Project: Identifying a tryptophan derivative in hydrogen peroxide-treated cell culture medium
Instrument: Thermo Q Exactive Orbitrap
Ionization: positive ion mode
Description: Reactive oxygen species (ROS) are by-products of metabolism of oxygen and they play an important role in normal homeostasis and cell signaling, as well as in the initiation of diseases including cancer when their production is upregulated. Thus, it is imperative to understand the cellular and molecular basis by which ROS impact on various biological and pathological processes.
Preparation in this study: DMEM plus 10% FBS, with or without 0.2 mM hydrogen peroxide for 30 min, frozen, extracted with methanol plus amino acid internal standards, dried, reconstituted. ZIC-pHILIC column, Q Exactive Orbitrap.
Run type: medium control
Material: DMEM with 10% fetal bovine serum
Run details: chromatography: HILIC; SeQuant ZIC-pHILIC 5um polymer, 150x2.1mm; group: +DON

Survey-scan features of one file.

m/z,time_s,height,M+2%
102.9745,1477,1.8e5,-
832.3122,1477,1.8e5,-
169.0650,1477,1.8e5,-
591.3563,1477,1.7e5,-
875.7738,1477,1.6e5,-
802.7821,1477,1.6e5,-
771.7824,1477,1.5e5,-
886.7647,1477,1.5e5,-
583.8094,1477,1.4e5,-
917.7644,1477,1.4e5,-
954.6834,1477,1.4e5,-
655.3291,1477,1.4e5,-
168.8254,1477,1.3e5,-
813.7736,1477,1.3e5,-
896.2842,1477,1.3e5,-
950.7376,1477,1.1e5,-
897.7563,1477,1.1e5,-
413.8721,1477,1.1e5,-
932.7011,1477,1.0e5,-
793.7642,1477,9.9e4,-
855.7640,1477,9.5e4,-
253.9615,1477,9.0e4,-
820.8186,1477,8.3e4,-
274.6602,1477,8.2e4,-
815.7470,1477,8.1e4,-
477.8451,1477,7.9e4,-
461.6168,1477,7.9e4,-
877.7468,1477,6.8e4,-
635.3208,1477,6.8e4,-
572.8051,1477,6.8e4,-
518.3651,1477,6.6e4,-
526.6631,1477,6.2e4,-
447.3463,1477,6.1e4,-
251.9433,1477,5.9e4,-
866.7303,1477,5.7e4,-
142.9663,1477,5.5e4,-
507.3739,1477,5.5e4,-
226.1931,1477,5.1e4,-
904.7841,1477,4.9e4,-
127.9695,1477,4.5e4,-
115.4041,1477,4.5e4,-
100.5302,1477,4.3e4,-
168.8662,1477,3.8e4,-
675.3382,1480,2.8e5,-
791.7914,1480,2.6e5,-
497.8543,1480,2.5e5,-
826.7376,1480,2.5e5,-
274.8273,1480,2.5e5,-
519.8364,1480,2.4e5,-
885.2929,1480,2.4e5,-
644.3381,1480,2.0e5,-
833.7819,1480,1.8e5,-
686.3296,1480,1.8e5,-
938.2760,1480,1.7e5,-
580.3658,1480,1.6e5,-
393.8630,1480,1.6e5,-
866.7548,1480,1.6e5,-
667.7917,1480,1.4e5,-
709.7828,1480,1.4e5,-
958.2856,1480,1.3e5,-
526.8304,1480,1.3e5,-
959.7549,1480,1.3e5,-
835.7557,1480,1.1e5,-
848.7180,1480,1.0e5,-
185.1142,1480,1.0e5,-
444.8723,1480,9.9e4,-
529.3562,1480,9.3e4,-
340.9970,1480,9.2e4,-
340.7689,1480,9.1e4,-
624.3291,1480,8.7e4,-
824.7651,1480,8.6e4,-
613.3379,1480,8.2e4,-
823.2936,1480,8.0e4,-
834.2850,1480,7.7e4,-
666.3200,1480,7.7e4,-
907.2755,1480,7.0e4,-
762.7640,1480,6.5e4,-
792.2924,1480,6.4e4,-
186.9351,1480,6.4e4,-
226.1905,1480,6.4e4,-
353.4258,1480,6.3e4,-
78.2668,1480,5.9e4,-
105.9877,1480,5.7e4,-
101.6471,1480,4.7e4,-
81.3416,1480,4.6e4,-
465.0637,1480,4.5e4,-
486.6693,1480,3.7e4,-
274.9904,1482,2.4e5,-
928.7565,1482,2.2e5,-
969.2764,1482,1.9e5,-
854.2928,1482,1.7e5,-
561.8271,1482,1.7e5,-
297.0084,1482,1.5e5,-
687.8011,1482,1.5e5,-
296.8234,1482,1.4e5,-
318.7947,1482,1.3e5,-
129.0596,1482,1.2e5,-
360.8768,1482,1.1e5,-
678.7684,1482,1.1e5,-
340.7663,1482,1.1e5,-
380.7623,1482,8.4e4,-
689.7734,1482,7.8e4,-
628.3106,1482,7.5e4,-
568.8725,1482,7.5e4,-
837.7267,1482,7.0e4,-
571.3476,1482,6.9e4,-
593.3285,1482,6.4e4,-
133.8411,1482,6.4e4,-
402.7331,1482,5.6e4,-
152.9481,1482,5.3e4,-
208.8833,1482,4.5e4,-
605.7906,1484,2.6e5,-
129.0339,1484,2.5e5,-
475.8722,1484,2.2e5,-
728.3203,1484,2.1e5,-
602.3479,1484,1.6e5,-
812.8032,1484,1.5e5,-
382.8775,1484,1.5e5,-
729.7911,1484,1.4e5,-
939.7463,1484,1.0e5,-
128.9344,1484,9.8e4,-
128.9365,1484,8.9e4,-
128.9697,1484,8.3e4,-
711.7546,1484,6.1e4,-
211.9511,1484,5.1e4,-
129.0561,1484,5.0e4,-
498.3560,1484,4.7e4,-
548.6289,1484,4.6e4,-
509.8487,1486,1.0e5,-
519.8241,1486,7.8e4,-
554.8129,1486,6.3e4,-
248.9303,1486,5.9e4,-
371.8806,1486,4.1e4,-
129.0064,1488,2.0e5,-
129.1301,1488,9.2e4,-
129.3565,1488,4.0e4,-
353.4287,1488,4.0e4,-
495.8813,1489,1.2e5,-
440.8283,1489,3.7e4,-
319.0044,1490,9.2e4,-
252.9148,1490,6.6e4,-
235.0796,1490,6.1e4,-
185.1266,1490,4.7e4,-
601.2851,1490,3.9e4,-
367.1351,1490,2.7e4,-
286.9272,1492,5.5e4,-
253.9228,1492,3.5e4,-
418.8708,1492,3.1e4,-
312.9063,1493,6.2e4,-
398.8713,1493,5.1e4,-
212.0321,1494,2.7e5,-
358.8788,1494,8.5e4,-
296.0505,1494,6.9e4,-
378.8780,1494,6.1e4,-
290.8831,1494,4.5e4,-
164.9295,1494,4.0e4,-
461.6204,1494,2.8e4,-
263.1453,1494,2.6e4,-
100.5295,1494,2.4e4,-
166.9745,1495,1.0e5,-
274.8247,1495,8.2e4,-
252.0244,1495,6.6e4,-
352.8744,1495,4.2e4,-
310.8761,1495,3.6e4,-
334.8639,1495,3.6e4,-
356.8959,1495,3.3e4,-
444.8493,1495,3.1e4,-
396.8726,1495,2.6e4,-
256.0580,1496,1.5e5,-
186.9113,1496,3.6e4,-
583.2746,1496,3.3e4,-
250.8907,1498,6.2e4,-
204.9123,1498,5.8e4,-
228.9504,1498,3.7e4,-
188.9409,1498,3.1e4,-
204.2256,1498,2.1e4,-
484.8940,1499,1.0e5,-
164.9201,1499,9.1e4,-
203.9549,1499,8.7e4,-
206.9426,1499,7.8e4,-
270.8838,1499,6.0e4,-
250.9323,1499,3.8e4,-
125.0710,1499,3.3e4,-
405.1984,1499,3.2e4,-
147.9834,1499,3.0e4,-
122.0964,1499,2.4e4,-
362.1797,1500,6.0e4,-
292.0740,1500,5.3e4,-
112.9800,1500,5.2e4,-
107.9671,1500,2.4e4,-
140.9712,1501,2.4e5,-
162.9287,1501,1.8e5,-
180.9633,1501,1.2e5,-
136.9495,1501,6.9e4,-
139.0500,1501,6.1e4,-
236.0719,1501,4.3e4,-
142.9478,1501,3.6e4,-
121.9732,1503,2.3e4,-
74.1085,1503,2.2e4,-
184.9608,1504,2.4e4,-
